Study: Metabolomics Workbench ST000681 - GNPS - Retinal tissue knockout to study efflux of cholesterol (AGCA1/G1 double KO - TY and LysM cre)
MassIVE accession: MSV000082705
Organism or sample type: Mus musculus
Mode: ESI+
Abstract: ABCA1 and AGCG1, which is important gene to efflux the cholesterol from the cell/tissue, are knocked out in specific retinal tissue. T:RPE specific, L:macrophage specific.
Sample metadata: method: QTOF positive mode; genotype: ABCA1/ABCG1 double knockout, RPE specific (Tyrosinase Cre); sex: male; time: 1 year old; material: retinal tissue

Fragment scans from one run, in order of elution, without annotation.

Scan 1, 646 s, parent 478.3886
88.113 <100>
301.146 <3>
369.358 <2>
413.268 <45>
415.213 <3>
478.391 <28>

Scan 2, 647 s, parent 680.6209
167.993 <2>
281.138 <2>
301.142 <4>
369.359 <4>
383.369 <1>
413.267 <76>
415.210 <8>
415.249 <1>
432.234 <3>
432.286 <1>
432.352 <2>
478.235 <2>
478.387 <100>
551.331 <3>
607.387 <5>
607.421 <2>
663.450 <22>
680.626 <14>

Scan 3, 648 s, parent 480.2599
59.064 <1>
72.046 <1>
88.114 <100>
88.962 <1>
89.115 <33>
90.115 <1>
147.115 <2>
167.992 <49>
174.127 <4>
299.052 <3>
462.254 <9>
463.416 <3>
480.264 <50>

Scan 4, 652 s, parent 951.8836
102.128 <22>
103.086 <4>
103.131 <3>
579.533 <1>
936.823 <3>
936.898 <100>

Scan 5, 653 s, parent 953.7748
579.533 <1>
601.517 <2>
871.775 <100>
936.899 <4>
951.763 <2>
951.912 <29>
953.780 <74>

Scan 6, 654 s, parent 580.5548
57.072 <4>
253.251 <12>
254.254 <7>
301.141 <100>
302.144 <57>
578.687 <5>

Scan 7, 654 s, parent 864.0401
301.135 <4>
302.145 <3>
537.523 <12>
551.505 <6>
563.539 <62>
564.542 <11>
565.559 <6>
577.520 <5>
579.534 <15>
580.534 <100>
589.556 <7>
590.557 <19>
591.572 <4>
651.536 <23>
695.501 <3>
806.555 <2>
819.783 <9>
836.526 <13>
836.593 <20>
836.806 <36>
846.786 <2>
846.823 <3>

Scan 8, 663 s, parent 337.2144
59.062 <100>
143.117 <4>
143.154 <16>
337.213 <14>

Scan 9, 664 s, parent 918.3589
337.213 <2>
612.885 <6>
613.893 <69>
614.898 <6>
918.355 <100>

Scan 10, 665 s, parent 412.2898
135.114 <2>
147.115 <8>
149.132 <3>
161.131 <6>
175.137 <2>
175.151 <2>
189.163 <2>
215.183 <2>
219.209 <3>
229.194 <2>
243.214 <3>
247.241 <2>
257.232 <3>
273.258 <2>
287.273 <2>
366.263 <19>
369.353 <100>
380.276 <12>
386.372 <7>
386.390 <3>
395.261 <4>
412.289 <10>

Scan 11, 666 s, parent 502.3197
88.113 <19>
149.019 <2>
291.234 <2>
301.139 <2>
313.265 <2>
359.210 <4>
366.257 <6>
366.366 <3>
369.352 <44>
380.272 <3>
380.304 <3>
386.377 <4>
391.282 <2>
395.247 <5>
412.286 <7>
478.388 <100>
491.704 <2>
492.243 <2>
492.347 <1>
492.405 <51>
492.463 <1>
502.316 <25>

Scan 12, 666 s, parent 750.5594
88.112 <8>
215.181 <2>
219.207 <1>
233.226 <1>
243.208 <2>
287.264 <1>
293.245 <4>
369.351 <100>
478.387 <9>
478.412 <2>
492.401 <6>
502.305 <2>
502.321 <2>
591.374 <2>
609.520 <2>
656.395 <2>
656.525 <3>
656.638 <16>
661.431 <3>
661.589 <77>
661.729 <3>
750.557 <49>

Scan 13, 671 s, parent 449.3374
59.063 <33>
149.023 <9>
189.019 <1>
279.159 <2>
301.143 <7>
391.287 <10>
413.266 <100>
449.339 <19>

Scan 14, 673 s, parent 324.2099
115.074 <1>
121.027 <3>
149.023 <100>
181.976 <1>
205.013 <1>
205.086 <16>
279.160 <16>
279.189 <1>
296.295 <1>

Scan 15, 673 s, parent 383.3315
81.070 <2>
149.023 <24>
175.135 <2>
205.014 <2>
205.084 <9>
225.164 <2>
247.242 <3>
279.159 <16>
285.163 <3>
289.190 <2>
289.208 <2>
300.196 <3>
301.142 <100>
303.174 <2>
307.208 <4>
309.228 <15>
324.206 <4>
324.235 <3>
324.326 <10>
326.253 <2>
326.270 <2>
383.329 <89>

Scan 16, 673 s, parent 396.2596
88.112 <5>
101.059 <7>
116.144 <4>
117.150 <4>
118.125 <8>
175.132 <7>
205.083 <5>
251.190 <5>
279.148 <3>
279.169 <9>
301.142 <100>
302.148 <27>
309.226 <13>
324.201 <4>
324.324 <11>
351.243 <3>
367.269 <32>
383.247 <5>
383.333 <100>
384.299 <21>
384.336 <35>
396.263 <23>

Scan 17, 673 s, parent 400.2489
88.113 <21>
279.156 <9>
285.162 <6>
301.143 <100>
302.146 <33>
309.231 <13>
324.215 <5>
367.270 <37>
379.238 <6>
383.146 <10>
383.234 <8>
383.331 <82>
383.361 <5>
383.387 <8>
384.293 <6>
384.330 <39>
384.356 <7>
396.226 <5>
396.253 <22>
396.270 <12>
396.299 <7>
400.254 <6>

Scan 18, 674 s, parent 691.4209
175.131 <3>
233.170 <2>
301.140 <65>
302.147 <6>
324.319 <2>
326.232 <2>
357.142 <2>
367.268 <7>
383.325 <17>
384.291 <2>
384.334 <9>
396.245 <2>
396.263 <3>
396.290 <2>
400.201 <2>
413.265 <100>
425.300 <5>
425.317 <7>
442.290 <3>
442.337 <8>
442.375 <2>
691.422 <19>

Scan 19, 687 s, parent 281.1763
121.029 <3>
122.032 <3>
123.033 <3>
149.023 <56>
150.026 <82>
151.028 <100>
205.085 <3>
206.089 <6>
207.091 <16>

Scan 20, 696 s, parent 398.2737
59.051 <6>
88.112 <5>
131.070 <4>
173.042 <4>
173.115 <4>
175.131 <7>
233.174 <4>
271.189 <4>
278.946 <4>
279.161 <5>
282.182 <6>
289.204 <11>
307.213 <24>
316.192 <8>
321.223 <5>
323.964 <5>
324.161 <4>
324.222 <57>
324.325 <100>
357.147 <23>
363.239 <5>
381.255 <14>

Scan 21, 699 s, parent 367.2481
88.113 <100>
89.116 <38>
280.097 <1>
301.142 <1>
322.310 <3>

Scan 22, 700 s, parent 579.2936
301.142 <100>
579.293 <14>

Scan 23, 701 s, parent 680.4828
301.141 <100>
439.205 <1>
495.267 <8>
551.332 <11>
579.296 <19>
579.536 <24>
607.393 <13>
663.456 <47>
680.485 <13>

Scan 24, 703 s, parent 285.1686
138.967 <4>
142.085 <6>
155.031 <4>
173.041 <38>
183.014 <7>
191.049 <3>
199.025 <21>
200.962 <3>
201.125 <4>
201.967 <3>
202.967 <3>
203.030 <3>
224.986 <3>
225.054 <7>
226.995 <47>
229.103 <13>
243.135 <4>
247.111 <7>
267.195 <3>
268.127 <3>
268.175 <3>
285.167 <100>

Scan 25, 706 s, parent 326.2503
57.036 <2>
59.051 <21>
88.112 <12>
117.089 <6>
173.039 <6>
175.131 <13>
183.104 <2>
193.143 <3>
199.024 <2>
223.981 <2>
229.104 <2>
233.180 <2>
265.950 <2>
266.006 <2>
284.174 <3>
285.166 <19>
291.216 <2>
303.178 <7>
308.191 <3>
309.172 <2>
309.226 <100>
326.251 <21>

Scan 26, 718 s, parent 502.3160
59.059 <1>
88.112 <18>
121.064 <2>
133.086 <3>
165.091 <2>
165.100 <1>
177.114 <3>
209.115 <2>
247.208 <3>
291.230 <6>
301.144 <3>
335.256 <2>
341.225 <1>
357.144 <2>
359.207 <18>
441.964 <2>
467.280 <1>
467.352 <2>
467.404 <5>
484.382 <2>
485.348 <46>
502.319 <100>

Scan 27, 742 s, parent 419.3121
59.062 <4>
71.086 <5>
85.102 <3>
140.104 <4>
149.023 <66>
167.033 <4>
229.962 <4>
257.249 <5>
275.166 <9>
281.249 <4>
293.175 <11>
298.192 <4>
299.261 <9>
301.140 <10>
316.188 <100>
316.257 <4>
316.291 <3>
332.980 <4>
358.950 <4>
378.132 <4>
384.326 <3>
401.337 <4>

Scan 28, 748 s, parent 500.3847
59.050 <6>
117.091 <3>
175.133 <17>
191.126 <3>
198.990 <11>
203.128 <7>
221.120 <6>
231.164 <4>
233.172 <11>
294.199 <6>
294.222 <4>
309.230 <3>
311.110 <2>
347.254 <3>
349.242 <3>
357.136 <3>
423.251 <13>
425.293 <2>
440.300 <100>
440.426 <2>
483.352 <38>
500.380 <75>

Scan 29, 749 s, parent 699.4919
120.965 <1>
175.134 <1>
198.988 <1>
233.173 <1>
253.251 <1>
291.216 <1>
423.253 <1>
429.237 <1>
440.298 <9>
447.246 <1>
483.355 <9>
500.250 <1>
500.379 <19>
579.534 <19>
601.516 <25>
699.494 <100>

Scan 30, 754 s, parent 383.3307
133.108 <2>
135.115 <2>
143.083 <1>
145.104 <1>
149.023 <53>
157.100 <2>
159.115 <2>
191.069 <1>
191.175 <1>
205.084 <10>
209.075 <1>
219.055 <2>
245.224 <1>
247.241 <1>
279.091 <3>
279.156 <8>
279.245 <1>
284.298 <1>
297.257 <1>
301.140 <26>
365.309 <1>
383.332 <100>
